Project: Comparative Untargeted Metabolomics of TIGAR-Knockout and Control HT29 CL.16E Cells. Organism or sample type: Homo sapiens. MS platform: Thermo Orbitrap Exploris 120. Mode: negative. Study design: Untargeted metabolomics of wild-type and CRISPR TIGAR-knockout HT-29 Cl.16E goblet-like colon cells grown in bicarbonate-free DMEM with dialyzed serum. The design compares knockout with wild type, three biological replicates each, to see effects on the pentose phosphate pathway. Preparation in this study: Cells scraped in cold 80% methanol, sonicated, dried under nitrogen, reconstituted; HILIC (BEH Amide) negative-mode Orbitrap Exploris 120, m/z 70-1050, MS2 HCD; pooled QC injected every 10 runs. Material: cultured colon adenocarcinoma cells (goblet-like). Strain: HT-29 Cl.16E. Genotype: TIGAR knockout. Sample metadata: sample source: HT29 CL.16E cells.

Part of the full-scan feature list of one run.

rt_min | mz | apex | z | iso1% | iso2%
5.92 | 94.981 | 1.8e7 | 1 | 0 | -
5.92 | 76.970 | 7.4e6 | - | - | -
5.93 | 742.068 | 9.1e6 | 1 | 23 | 6
5.95 | 94.981 | 1.8e7 | - | - | -
5.98 | 184.961 | 1.4e7 | - | - | -
5.98 | 527.958 | 3.6e7 | - | - | -
5.98 | 134.047 | 9.2e6 | 1 | 6 | -
6.00 | 426.022 | 7.9e6 | 1 | 11 | -
6.00 | 667.064 | 7.0e6 | 1 | 51 | 49
6.00 | 611.145 | 1.5e8 | 1 | 23 | 7
6.00 | 305.069 | 4.2e7 | 2 | 21 | -
6.00 | 569.551 | 1.4e7 | 2 | 52 | -
6.01 | 505.988 | 5.7e7 | - | - | -
6.01 | 184.961 | 1.4e7 | - | - | -
6.02 | 263.475 | 2.0e7 | - | - | -
6.02 | 528.959 | 8.2e6 | - | - | -
6.02 | 506.992 | 7.0e6 | - | - | -
6.02 | 516.973 | 6.1e6 | 2 | 39 | -
6.04 | 78.959 | 9.2e6 | - | - | -
6.04 | 96.970 | 9.6e6 | - | - | -
6.05 | 184.961 | 1.4e7 | - | - | -
6.05 | 78.959 | 9.3e6 | - | - | -
6.06 | 94.981 | 1.9e7 | - | - | -
6.06 | 96.970 | 1.8e7 | - | - | -
6.06 | 78.959 | 1.8e7 | - | - | -
6.07 | 96.970 | 2.9e7 | - | - | -
6.07 | 111.009 | 8.3e6 | - | - | -
6.08 | 96.970 | 6.5e7 | - | - | -
6.10 | 78.959 | 3.9e7 | - | - | -
6.10 | 182.059 | 2.3e7 | 1 | 6 | 1
6.10 | 280.036 | 2.0e7 | 1 | 5 | -
6.10 | 548.191 | 1.7e7 | 1 | 16 | 4
6.10 | 168.043 | 8.3e6 | 1 | 5 | -
6.10 | 731.257 | 6.5e6 | 1 | 24 | 5
6.10 | 96.970 | 8.2e7 | 1 | 0 | 1
6.10 | 244.059 | 1.3e7 | 1 | 7 | 2
6.14 | 94.981 | 1.6e7 | - | - | -
6.15 | 251.962 | 6.7e6 | 2 | 18 | -
6.15 | 482.961 | 2.1e7 | 1 | 11 | 3
6.15 | 504.931 | 1.0e7 | 1 | 19 | 12
6.15 | 78.959 | 2.7e7 | - | - | -
6.16 | 76.970 | 7.4e6 | - | - | -
6.17 | 94.981 | 1.7e7 | - | - | -
6.18 | 94.981 | 1.8e7 | - | - | -
6.19 | 94.981 | 2.0e7 | - | - | -
6.19 | 111.009 | 8.4e6 | - | - | -
6.21 | 78.959 | 1.2e7 | - | - | -
6.22 | 96.970 | 1.5e7 | - | - | -
6.23 | 78.959 | 1.1e7 | - | - | -
6.23 | 111.009 | 8.0e6 | - | - | -
6.23 | 119.017 | 7.5e6 | - | - | -
6.24 | 96.970 | 1.3e7 | - | - | -
6.24 | 194.906 | 6.8e6 | - | - | -
6.24 | 191.020 | 2.5e7 | - | - | -
6.26 | 96.970 | 1.0e7 | - | - | -
6.27 | 184.961 | 1.4e7 | - | - | -
6.28 | 78.959 | 9.7e6 | - | - | -
6.29 | 94.981 | 2.0e7 | - | - | -
6.29 | 76.970 | 8.6e6 | - | - | -
6.30 | 194.906 | 8.3e6 | - | - | -
6.31 | 94.981 | 2.0e7 | - | - | -
6.31 | 76.970 | 8.6e6 | - | - | -
6.34 | 191.020 | 2.8e7 | - | - | -
6.34 | 96.970 | 9.8e6 | - | - | -
6.34 | 76.970 | 9.2e6 | - | - | -
6.34 | 162.958 | 8.1e6 | - | - | -
6.35 | 184.961 | 1.4e7 | - | - | -
6.35 | 78.959 | 9.9e6 | - | - | -
6.35 | 194.906 | 9.3e6 | - | - | -
6.35 | 111.009 | 9.2e6 | - | - | -
6.37 | 76.970 | 8.7e6 | - | - | -
6.38 | 94.981 | 2.0e7 | - | - | -
6.39 | 78.959 | 8.8e6 | - | - | -
6.39 | 96.970 | 8.1e6 | - | - | -
6.43 | 94.981 | 2.4e7 | - | - | -
6.43 | 194.906 | 1.3e7 | - | - | -
6.43 | 234.914 | 1.2e7 | - | - | -
6.43 | 76.970 | 9.2e6 | - | - | -
6.43 | 174.947 | 8.2e6 | - | - | -
6.45 | 94.981 | 2.3e7 | - | - | -
6.46 | 78.959 | 7.8e6 | - | - | -
6.47 | 96.970 | 7.2e6 | - | - | -
6.47 | 194.906 | 1.3e7 | - | - | -
6.50 | 94.981 | 2.4e7 | - | - | -
6.50 | 184.961 | 1.4e7 | - | - | -
6.52 | 78.959 | 8.0e6 | - | - | -
6.52 | 174.947 | 7.7e6 | - | - | -
6.54 | 94.981 | 2.5e7 | 1 | 0 | -
6.54 | 119.017 | 8.2e6 | - | - | -
6.54 | 174.947 | 7.4e6 | - | - | -
6.55 | 194.906 | 1.3e7 | - | - | -
6.56 | 111.009 | 7.3e6 | - | - | -
6.56 | 191.020 | 2.2e7 | - | - | -
6.57 | 94.981 | 2.5e7 | - | - | -
6.57 | 76.970 | 1.0e7 | - | - | -
6.57 | 96.970 | 7.0e6 | - | - | -
6.60 | 194.906 | 1.2e7 | - | - | -
6.61 | 184.961 | 1.4e7 | - | - | -
6.61 | 76.970 | 1.0e7 | - | - | -
6.62 | 94.981 | 2.4e7 | - | - | -
6.64 | 94.981 | 2.3e7 | - | - | -
6.67 | 184.961 | 1.3e7 | - | - | -
6.67 | 194.906 | 1.2e7 | - | - | -
6.68 | 94.981 | 2.7e7 | 1 | 0 | -
6.68 | 119.017 | 8.5e6 | - | - | -
6.73 | 194.906 | 1.4e7 | - | - | -
6.75 | 184.961 | 1.4e7 | - | - | -
6.76 | 76.970 | 9.6e6 | - | - | -
6.79 | 76.970 | 1.0e7 | - | - | -
6.79 | 119.017 | 8.9e6 | - | - | -
6.79 | 184.961 | 1.4e7 | - | - | -
6.79 | 162.958 | 8.6e6 | - | - | -
6.81 | 76.970 | 1.0e7 | - | - | -
6.81 | 119.017 | 8.4e6 | - | - | -
6.81 | 94.981 | 2.4e7 | - | - | -
6.81 | 184.961 | 1.3e7 | - | - | -
6.84 | 94.981 | 2.8e7 | - | - | -
6.84 | 76.970 | 1.1e7 | - | - | -
6.88 | 76.970 | 1.1e7 | - | - | -
6.88 | 119.017 | 9.0e6 | - | - | -
6.89 | 94.981 | 2.5e7 | - | - | -
6.91 | 76.970 | 1.0e7 | - | - | -
6.92 | 76.970 | 1.1e7 | - | - | -
6.92 | 94.981 | 2.6e7 | - | - | -
6.93 | 94.981 | 2.8e7 | - | - | -
6.95 | 194.906 | 1.2e7 | - | - | -
6.95 | 76.970 | 1.1e7 | - | - | -
6.95 | 119.017 | 9.1e6 | - | - | -
6.97 | 94.981 | 2.8e7 | - | - | -
6.97 | 76.970 | 1.1e7 | - | - | -
6.98 | 172.958 | 8.8e6 | - | - | -
7.00 | 154.947 | 1.1e7 | - | - | -
7.00 | 94.981 | 2.7e7 | - | - | -
7.00 | 119.017 | 8.8e6 | - | - | -
7.04 | 76.970 | 1.1e7 | - | - | -
7.09 | 94.981 | 1.8e7 | - | - | -
7.09 | 95.986 | 6.3e6 | - | - | -
7.10 | 162.958 | 8.4e6 | - | - | -
7.12 | 116.960 | 7.5e6 | - | - | -
7.17 | 374.773 | 1.5e7 | 1 | 4 | -
7.17 | 116.960 | 8.5e6 | - | - | -
7.17 | 95.986 | 8.5e6 | - | - | -
7.18 | 292.828 | 1.7e7 | - | - | -
7.18 | 238.859 | 1.2e7 | 1 | 3 | 8
7.19 | 236.861 | 5.6e7 | - | - | -
7.19 | 116.960 | 9.4e6 | - | - | -
7.19 | 95.986 | 9.1e6 | 1 | 3 | 8
7.19 | 154.915 | 8.8e6 | 1 | 2 | 16
7.19 | 430.739 | 7.6e6 | - | - | -
7.25 | 94.981 | 1.9e7 | - | - | -
7.27 | 184.961 | 1.3e7 | - | - | -
7.27 | 76.970 | 8.5e6 | - | - | -
7.29 | 76.970 | 8.7e6 | - | - | -
7.30 | 119.017 | 8.1e6 | - | - | -
7.32 | 94.981 | 2.3e7 | - | - | -
7.32 | 76.970 | 9.0e6 | - | - | -
7.32 | 119.017 | 8.7e6 | 1 | 4 | 4
7.34 | 119.017 | 7.9e6 | - | - | -
7.35 | 94.981 | 2.3e7 | 1 | 11 | 4
7.35 | 76.970 | 8.8e6 | - | - | -
7.35 | 184.961 | 1.4e7 | - | - | -
7.40 | 76.970 | 7.7e6 | - | - | -
7.41 | 94.981 | 2.2e7 | 1 | 13 | -
7.41 | 119.017 | 8.1e6 | - | - | -
7.42 | 184.961 | 1.3e7 | - | - | -
7.42 | 76.970 | 8.8e6 | - | - | -
7.43 | 220.887 | 6.8e6 | - | - | -
7.44 | 184.961 | 1.3e7 | - | - | -
7.45 | 76.970 | 8.2e6 | - | - | -
7.45 | 162.959 | 6.9e6 | - | - | -
7.46 | 122.968 | 6.4e6 | - | - | -
7.47 | 204.913 | 9.8e6 | - | - | -
7.48 | 188.939 | 8.0e6 | - | - | -
7.52 | 188.939 | 1.2e7 | - | - | -
7.52 | 94.981 | 2.0e7 | - | - | -
7.52 | 204.913 | 1.2e7 | - | - | -
7.55 | 244.906 | 1.5e7 | - | - | -
7.55 | 310.878 | 1.3e7 | - | - | -
7.56 | 122.968 | 1.5e7 | - | - | -
7.57 | 416.841 | 1.6e7 | 1 | 5 | 6
7.57 | 350.869 | 1.4e7 | - | - | -
7.57 | 456.834 | 8.6e6 | 1 | 7 | -
7.57 | 162.960 | 2.4e7 | - | - | -
7.57 | 188.939 | 1.7e7 | - | - | -
7.57 | 522.806 | 6.4e6 | - | - | -
7.59 | 184.961 | 1.1e7 | - | - | -
7.62 | 162.960 | 3.3e7 | - | - | -
7.62 | 188.939 | 2.3e7 | - | - | -
7.62 | 122.968 | 2.0e7 | - | - | -
7.62 | 628.770 | 6.3e6 | 1 | 11 | -
7.63 | 76.970 | 7.9e6 | - | - | -
7.63 | 408.854 | 6.5e6 | - | - | -
7.64 | 94.981 | 2.0e7 | - | - | -
7.64 | 119.017 | 7.0e6 | - | - | -
7.65 | 184.961 | 1.0e7 | - | - | -
7.66 | 162.960 | 3.7e7 | - | - | -
7.68 | 162.960 | 4.1e7 | - | - | -
7.68 | 119.017 | 6.3e6 | - | - | -
7.68 | 122.968 | 2.4e7 | - | - | -
7.70 | 184.961 | 9.1e6 | - | - | -
